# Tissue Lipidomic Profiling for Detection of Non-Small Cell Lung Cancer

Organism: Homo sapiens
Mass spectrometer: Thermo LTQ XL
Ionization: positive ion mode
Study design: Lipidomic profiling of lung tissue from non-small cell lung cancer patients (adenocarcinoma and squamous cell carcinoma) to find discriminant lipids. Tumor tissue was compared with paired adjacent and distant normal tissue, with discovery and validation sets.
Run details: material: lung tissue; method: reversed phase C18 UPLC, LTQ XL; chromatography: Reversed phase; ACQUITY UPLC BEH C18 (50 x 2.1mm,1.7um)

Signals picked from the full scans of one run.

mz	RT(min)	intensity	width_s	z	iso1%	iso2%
675.6776	16.43	8.2e3	12	1	42	-
133.8179	16.45	3.2e4	7	-	-	-
133.7069	16.45	3.0e4	7	3	33	-
133.5958	16.45	2.5e4	7	-	-	-
133.9289	16.45	2.0e4	6	-	-	-
1069.3523	16.45	1.8e4	7	1	77	43
766.6940	16.45	1.7e4	15	1	40	-
1068.3517	16.45	1.6e4	9	-	-	-
740.6785	16.45	8.2e3	9	1	55	-
1244.3632	16.45	6.3e3	7	1	120	67
923.7813	16.45	5.5e3	6	-	-	-
818.7259	16.49	3.4e4	14	-	-	-
792.7099	16.49	3.1e4	14	1	47	-
901.7280	16.53	4.6e4	10	1	62	16
937.8000	16.53	5.6e3	10	-	-	-
1048.8351	16.53	5.3e3	10	1	91	-
819.7285	16.55	2.1e4	15	1	26	-
917.7019	16.55	1.5e4	10	1	59	-
938.8184	16.55	8.3e3	12	1	72	30
199.1052	16.55	6.2e3	19	-	-	-
849.6966	16.55	6.0e3	12	-	-	-
1471.9646	16.56	2.2e4	20	-	-	-
925.8067	16.56	1.5e4	9	-	-	-
108.0911	16.56	6.2e3	6	-	-	-
891.6859	16.56	5.8e3	14	1	68	22
900.7837	16.56	4.8e3	10	-	-	-
688.6048	16.58	3.2e4	7	1	48	12
875.7121	16.58	1.7e4	14	1	56	-
105.2005	16.58	1.4e4	13	-	-	-
969.8377	16.58	1.2e4	9	1	55	-
105.3119	16.58	7.0e3	7	-	-	-
824.7649	16.58	4.9e3	6	1	53	-
998.8202	16.60	5.0e4	9	1	75	24
102.3098	16.60	2.4e4	8	-	-	-
102.4213	16.60	1.5e4	7	-	-	-
197.2416	16.60	8.3e3	5	-	-	-
951.7426	16.60	7.8e3	10	1	78	-
1414.9787	16.60	7.6e3	19	1	85	-
1466.9241	16.60	6.7e3	11	1	72	-
1467.1161	16.60	4.9e3	15	1	86	-
